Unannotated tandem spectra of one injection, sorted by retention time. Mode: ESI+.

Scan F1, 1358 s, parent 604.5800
[
299.233   70
300.326   4
344.402   3
345.313   64
568.518   5
569.516   84
586.568   8
587.505   100
]

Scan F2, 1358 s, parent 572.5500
[
120.976   5
123.017   8
124.004   4
125.157   4
134.988   14
136.013   10
137.002   8
144.063   4
149.036   8
150.142   5
151.053   8
158.118   7
163.149   6
172.209   6
173.117   4
207.160   6
208.188   5
225.106   55
226.129   41
227.241   4
254.207   29
255.224   31
272.211   99
273.208   100
274.228   11
284.213   4
299.181   23
300.173   27
301.254   5
328.246   17
329.247   27
330.341   6
497.440   13
498.425   4
515.540   5
]

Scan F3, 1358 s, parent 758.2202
[
147.066   19
149.045   57
167.055   6
207.032   10
209.011   2
221.084   47
223.063   3
225.043   26
239.095   12
266.999   8
281.051   100
285.009   13
295.102   3
299.061   62
326.966   13
341.017   70
344.976   14
355.070   45
359.028   47
400.985   5
415.037   54
429.088   16
460.954   3
475.004   6
503.107   4
]

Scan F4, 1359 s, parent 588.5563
[
225.172   15
243.237   12
254.317   3
271.303   3
272.314   8
290.300   10
299.272   55
300.277   8
328.349   3
345.387   9
346.345   64
568.491   3
569.605   23
570.538   100
]

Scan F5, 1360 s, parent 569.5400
[
121.017   5
123.030   5
125.028   2
135.028   9
136.095   2
137.072   6
149.028   7
151.082   4
158.098   4
163.163   4
172.133   3
207.133   5
225.151   47
226.158   2
253.252   2
254.259   27
272.264   100
283.125   3
299.246   17
328.295   17
496.497   10
514.447   2
]

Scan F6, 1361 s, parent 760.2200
[
147.065   29
149.045   69
151.041   11
184.073   100
207.033   11
221.084   41
222.083   11
223.080   9
225.043   26
226.043   7
239.096   14
266.997   7
281.051   67
282.052   25
283.048   30
285.008   11
299.061   51
300.062   18
301.058   21
326.964   9
341.017   47
342.017   25
343.015   34
344.977   8
345.981   6
346.973   6
355.069   20
356.070   11
357.068   18
359.028   31
360.027   15
361.026   25
415.036   21
416.035   15
417.035   28
431.086   6
]

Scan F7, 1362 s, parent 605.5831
[
299.206   38
300.187   41
345.227   2
346.273   29
347.263   41
570.590   7
571.512   86
588.721   10
589.458   100
]

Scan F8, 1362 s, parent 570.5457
[
121.009   4
123.099   6
125.081   3
135.087   10
136.006   3
136.977   6
144.125   3
149.060   7
150.030   2
151.116   3
153.083   2
158.123   5
163.064   3
172.107   3
207.090   6
225.102   51
226.112   9
253.271   2
254.196   27
255.234   6
272.215   100
273.244   23
299.201   29
300.253   11
328.265   22
329.223   4
496.436   10
497.468   4
514.431   3
]

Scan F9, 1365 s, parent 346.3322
[
81.059   7
93.044   4
95.081   8
97.136   9
98.096   5
99.136   6
107.073   4
109.060   4
111.114   5
113.122   3
114.109   2
115.119   4
121.004   14
122.037   3
123.085   3
129.082   2
135.055   14
136.091   3
137.181   2
139.151   5
144.187   3
149.160   10
150.148   5
153.102   2
158.134   6
163.170   6
164.154   3
169.216   2
198.214   3
253.291   8
254.313   51
271.270   10
272.295   100
290.316   4
328.327   5
346.333   41
]

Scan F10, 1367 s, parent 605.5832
[
299.276   73
300.333   5
345.393   5
346.349   70
569.875   7
570.561   87
587.690   8
588.566   100
]

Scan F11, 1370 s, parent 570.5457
[
121.129   4
123.001   5
125.099   3
135.003   10
136.069   3
137.161   5
149.119   7
151.165   3
158.199   2
163.156   3
172.159   3
207.085   6
212.242   3
225.151   44
226.162   4
254.234   28
271.251   9
272.277   100
273.307   5
283.154   4
299.252   42
327.310   3
328.308   17
371.198   6
496.554   9
551.590   2
552.547   6
553.368   13
]

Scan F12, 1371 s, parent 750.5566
[
183.982   100
185.011   19
186.059   7
195.182   2
268.120   2
279.113   2
351.283   2
379.201   2
408.077   2
466.342   3
505.657   3
530.333   2
565.521   4
611.566   3
618.270   2
620.143   4
626.657   10
652.306   2
661.809   3
663.320   15
673.647   3
687.474   6
689.727   2
690.382   16
691.808   3
692.548   3
697.467   6
707.400   6
714.235   3
715.384   5
720.568   3
723.661   8
732.405   30
733.414   13
]

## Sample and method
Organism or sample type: Homo sapiens
MS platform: LTQ Velos ETD
Material: cerebrospinal fluid
Clinical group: undiagnosed disease patient or relative
Method: LC-MS/MS lipidomics, positive mode
Title: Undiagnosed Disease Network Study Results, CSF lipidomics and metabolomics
